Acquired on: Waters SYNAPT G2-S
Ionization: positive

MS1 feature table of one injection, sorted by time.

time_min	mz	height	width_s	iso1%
10.03	909.235	4.9e2	3	-
10.03	462.191	4.2e2	4	-
10.03	416.145	5.2e2	13	-
10.04	395.184	6.3e2	3	-
10.04	907.231	4.7e2	5	-
10.04	446.124	4.2e2	3	-
10.04	761.199	6.9e2	2	-
10.04	206.991	5.2e2	6	-
10.04	528.257	4.8e2	3	-
10.04	462.181	4.5e2	14	-
10.04	471.173	4.5e2	4	-
10.04	612.172	4.4e2	14	-
10.06	670.331	4.1e2	5	-
10.06	514.344	7.9e2	7	-
10.06	243.132	4.0e2	2	-
10.07	554.284	4.1e2	8	-
10.09	242.280	5.9e2	10	-
10.09	762.204	4.7e2	30	-
10.09	111.090	4.3e2	9	-
10.10	909.243	6.4e2	8	37
10.10	1055.280	6.2e2	13	-
10.10	983.264	6.1e2	10	-
10.10	359.115	4.5e2	5	-
10.10	240.230	6.0e2	4	-
10.10	433.160	4.3e2	4	-
10.11	295.124	5.4e2	6	-
10.11	347.129	4.3e2	8	-
10.11	466.220	4.1e2	4	-
10.11	236.088	4.6e2	8	-
10.12	572.224	5.6e2	8	-
10.12	356.112	4.9e2	6	-
10.12	687.191	4.0e2	2	-
10.12	752.221	5.8e2	12	-
10.12	610.174	6.8e2	9	-
10.12	362.364	6.6e2	4	-
10.12	152.070	5.5e2	3	-
10.13	981.262	7.3e2	11	-
10.13	603.265	5.0e2	2	-
10.13	514.338	8.1e2	5	40
10.13	599.294	6.5e2	3	-
10.13	240.228	5.8e2	8	-
10.13	501.190	5.6e2	10	-
10.13	415.166	4.3e2	7	-
10.13	242.282	5.4e2	3	-
10.16	652.319	4.0e2	4	-
10.16	488.204	6.6e2	5	-
10.16	324.151	5.9e2	5	-
10.16	351.146	5.8e2	3	-
10.16	275.091	4.8e2	18	-
10.16	610.181	4.0e2	2	-
10.17	430.158	5.5e2	3	-
10.17	834.214	5.3e2	2	-
10.17	1054.279	5.2e2	12	-
10.17	559.240	6.7e2	1	-
10.17	751.227	8.0e2	1	-
10.17	433.154	4.7e2	7	-
10.17	462.189	4.5e2	5	-
10.18	528.355	6.6e2	5	45
10.18	761.219	4.6e2	3	-
10.18	761.208	7.7e2	3	-
10.18	307.124	7.1e2	12	-
10.18	577.245	6.3e2	2	-
10.18	630.275	4.1e2	2	-
10.19	599.300	5.0e2	3	-
10.19	378.161	4.0e2	2	-
10.19	241.268	6.6e2	1	-
10.19	982.260	6.2e2	12	-
10.19	517.166	5.3e2	2	-
10.19	604.273	4.5e2	7	-
10.20	346.305	5.3e2	9	-
10.20	621.282	4.7e2	6	-
10.20	910.242	4.1e2	8	-
10.20	362.363	7.6e2	3	-
10.20	329.103	5.6e2	2	-
10.20	338.158	4.5e2	3	-
10.20	559.228	6.8e2	1	-
10.20	610.175	6.8e2	4	-
10.20	272.091	3.9e2	12	-
10.21	280.114	6.0e2	23	-
10.21	275.092	4.5e2	3	-
10.21	268.295	6.8e2	3	-
10.21	417.159	5.4e2	1	-
10.21	242.282	5.3e2	2	-
10.21	505.226	4.0e2	8	-
10.22	462.199	4.1e2	2	-
10.22	630.270	7.0e2	1	-
10.22	409.177	7.0e2	6	-
10.22	485.200	4.8e2	2	-
10.22	556.237	4.1e2	2	-
10.22	414.166	6.2e2	2	-
10.22	670.348	4.3e2	1	-
10.22	762.209	4.1e2	2	-
10.23	324.144	6.1e2	4	-
10.23	603.265	5.9e2	2	-
10.23	375.092	5.1e2	8	-
10.23	452.208	4.1e2	2	-
10.23	290.099	4.4e2	4	-
10.23	309.005	5.2e2	5	-
10.23	433.157	4.9e2	2	-
10.24	487.498	7.7e2	8	-
10.24	499.332	5.6e2	2	-
10.24	909.239	5.6e2	2	-
10.24	270.140	4.2e2	14	-
10.24	338.139	4.2e2	3	-
10.24	560.232	4.5e2	3	-
10.26	324.148	6.2e2	1	-
10.26	630.274	5.1e2	2	-
10.26	84.043	4.2e2	2	-
10.26	670.326	4.0e2	2	-
10.26	581.284	4.0e2	11	-
10.26	471.171	4.9e2	2	-
10.26	554.283	4.0e2	22	-
10.26	625.323	5.6e2	6	-
10.26	351.150	5.3e2	6	-
10.26	156.075	4.4e2	4	-
10.27	240.230	6.7e2	6	-
10.27	718.336	4.3e2	5	-
10.27	275.091	5.4e2	5	-
10.27	1057.279	4.4e2	5	-
10.27	603.269	7.8e2	2	-
10.27	359.117	6.2e2	9	-
10.28	395.192	5.0e2	1	-
10.28	630.266	4.9e2	5	-
10.28	572.224	4.7e2	11	-
10.28	485.199	4.5e2	2	-
10.28	435.167	4.1e2	4	-
10.28	364.137	4.2e2	5	-
10.30	401.254	5.7e2	4	-
10.30	405.164	4.2e2	8	-
10.30	378.161	4.2e2	8	-
10.30	501.194	4.0e2	4	-
10.30	982.262	6.3e2	7	-
10.30	513.346	5.9e2	4	-
10.30	144.075	4.1e2	5	-
10.30	268.260	4.0e2	5	-
10.30	485.204	4.2e2	4	-
10.30	582.267	4.0e2	5	-
10.35	361.134	4.5e2	5	-
10.35	980.252	4.4e2	5	-
10.35	258.107	6.4e2	4	-
10.35	701.304	5.7e2	5	-
10.35	501.185	4.4e2	5	-
10.35	621.280	4.2e2	6	-
10.35	603.260	5.2e2	1	-
10.35	983.260	4.8e2	8	-
10.35	752.228	4.4e2	4	-
10.36	610.176	6.8e2	18	-
10.36	459.465	7.3e2	2	-
10.36	356.111	6.0e2	6	32
10.36	687.187	6.0e2	2	-
10.36	280.092	5.4e2	11	-
10.36	351.145	4.4e2	2	-
10.36	324.142	5.7e2	2	-
10.36	206.993	4.2e2	4	-
10.36	261.075	3.9e2	4	-
10.37	183.082	4.2e2	2	-
10.37	835.225	7.7e2	22	-
10.37	462.197	4.3e2	5	-
10.38	557.219	4.6e2	7	-
10.38	577.244	5.6e2	4	-
10.38	752.221	5.2e2	6	-
10.38	374.335	4.4e2	6	-
10.39	514.338	4.8e2	2	-
10.39	378.159	4.2e2	9	-
10.39	647.299	3.9e2	2	-
10.39	670.328	5.1e2	1	-
10.39	319.123	4.8e2	2	-
10.39	836.222	4.1e2	2	-
10.39	980.269	7.8e2	3	-
10.39	338.158	4.7e2	1	-
10.40	329.100	5.6e2	14	-
10.40	1054.278	4.1e2	7	-
10.40	625.322	5.1e2	4	-
10.40	514.343	4.6e2	4	-
10.41	240.231	6.6e2	1	-
10.41	533.240	4.4e2	1	-
10.41	182.956	4.2e2	10	-
10.41	275.102	4.1e2	4	-
10.41	674.307	5.3e2	8	-
10.41	560.230	4.8e2	3	-
10.41	440.206	4.0e2	2	-
10.41	270.141	5.4e2	2	-
10.41	228.087	4.0e2	2	-
10.42	466.224	8.1e2	2	-
10.42	435.172	7.3e2	3	-
10.42	368.176	4.1e2	7	-
10.42	480.212	5.7e2	3	-
10.43	493.224	5.9e2	2	-
10.43	241.268	5.3e2	4	-
10.43	98.974	5.0e2	2	-
10.43	1056.278	4.5e2	7	72
10.43	452.199	4.0e2	5	-
10.43	909.244	7.0e2	5	-
10.43	227.109	6.7e2	6	-
10.43	351.150	5.5e2	5	-
10.43	444.172	5.2e2	10	-
10.43	545.246	4.6e2	6	-
10.44	505.226	4.0e2	9	-
10.44	208.093	7.6e2	2	-
10.44	981.265	6.7e2	2	-
